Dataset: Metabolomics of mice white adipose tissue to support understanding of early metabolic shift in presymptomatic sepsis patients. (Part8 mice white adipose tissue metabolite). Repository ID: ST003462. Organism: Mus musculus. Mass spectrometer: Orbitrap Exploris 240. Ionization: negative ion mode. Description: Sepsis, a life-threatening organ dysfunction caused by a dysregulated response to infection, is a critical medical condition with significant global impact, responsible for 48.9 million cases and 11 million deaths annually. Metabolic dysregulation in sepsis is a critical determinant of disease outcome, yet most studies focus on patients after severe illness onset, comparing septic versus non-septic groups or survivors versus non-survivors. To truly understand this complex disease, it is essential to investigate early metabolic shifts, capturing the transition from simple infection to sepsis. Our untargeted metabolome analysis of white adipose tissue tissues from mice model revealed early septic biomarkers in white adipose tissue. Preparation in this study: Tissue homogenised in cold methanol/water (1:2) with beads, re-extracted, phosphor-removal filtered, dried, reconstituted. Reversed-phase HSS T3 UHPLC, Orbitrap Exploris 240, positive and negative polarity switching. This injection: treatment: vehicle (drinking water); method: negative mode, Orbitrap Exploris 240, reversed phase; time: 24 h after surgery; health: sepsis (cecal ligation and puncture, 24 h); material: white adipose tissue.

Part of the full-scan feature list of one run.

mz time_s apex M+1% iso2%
309.101 446 3.3e5 - -
415.954 448 3.1e5 30 16
431.030 448 2.4e5 23 -
201.113 450 4.2e5 - -
435.958 452 4.8e5 - -
228.160 454 2.4e5 - -
250.976 456 3.3e5 - -
68.996 458 1.4e6 - -
309.102 458 2.2e5 - -
215.129 461 3.2e5 - -
242.176 463 1.7e6 14 -
387.099 463 2.1e5 - -
413.975 464 1.5e6 24 16
297.047 464 4.5e5 - -
403.945 464 4.3e5 26 44
68.996 465 1.5e6 - -
100.934 467 1.3e6 - -
351.218 467 3.9e5 - -
459.980 467 2.8e5 - -
540.822 469 2.6e5 - -
451.970 469 3.3e5 - -
363.925 469 2.1e5 - -
383.982 470 8.0e6 22 11
373.953 470 3.2e6 23 40
396.960 470 7.2e5 23 11
472.834 470 5.8e5 - -
381.987 470 5.5e5 17 -
371.958 470 2.3e5 - -
355.029 470 2.1e5 - -
100.934 473 7.9e5 - -
68.996 474 1.3e6 - -
488.238 475 2.7e5 - -
443.949 476 2.3e5 30 -
394.889 477 4.6e5 - -
100.934 479 8.2e5 - -
293.176 479 6.0e5 21 -
428.070 479 2.7e5 - -
207.139 480 1.0e6 14 -
239.129 481 2.8e5 - -
331.249 482 2.5e5 - -
100.934 483 7.9e5 - -
258.916 483 4.1e5 - -
429.988 483 2.8e5 - -
618.764 483 2.4e5 - -
390.044 486 4.6e5 18 -
380.015 486 4.0e5 - -
334.010 486 2.1e5 - -
346.054 487 2.2e5 - -
344.038 487 2.2e5 - -
203.886 491 2.5e5 - -
157.899 491 2.3e5 - -
68.996 493 1.2e6 - -
194.082 494 3.2e5 - -
126.881 495 2.1e5 - -
458.001 497 3.6e6 28 16
447.972 497 1.3e6 30 48
470.979 497 2.5e5 28 -
326.830 498 3.6e5 13 -
68.996 500 1.2e6 - -
100.934 501 1.5e6 - -
125.873 501 1.4e6 - -
224.896 501 4.8e5 - -
207.837 501 3.3e5 - -
193.877 502 2.6e5 - -
149.887 502 2.3e5 - -
326.903 503 4.2e5 - -
343.260 505 2.5e5 28 -
203.906 506 3.2e5 - -
338.859 507 2.9e5 - -
239.067 509 4.0e5 - -
158.908 509 2.1e5 - -
320.886 510 3.1e5 - -
265.148 511 4.1e6 13 4
68.996 513 1.2e6 - -
215.868 514 1.3e6 - -
180.900 514 5.1e5 - -
238.875 514 3.1e5 - -
248.904 514 3.0e5 - -
297.153 515 2.2e6 17 4
135.902 517 2.3e6 1 33
225.897 517 2.1e6 - -
100.934 517 1.5e6 - -
125.873 517 1.4e6 - -
211.918 517 1.3e6 - -
217.866 517 9.2e5 - -
127.870 517 8.3e5 - -
227.894 517 7.2e5 - -
144.923 517 5.5e5 - -
213.915 517 4.7e5 - -
201.889 517 4.0e5 - -
148.879 517 3.9e5 - -
205.840 517 2.8e5 - -
101.941 517 2.5e5 - -
289.934 517 2.2e5 - -
235.926 517 2.2e6 6 -
145.931 517 2.2e6 - -
221.947 517 1.6e6 - -
177.957 517 7.6e5 - -
167.928 517 7.2e5 - -
123.902 517 2.3e5 - -
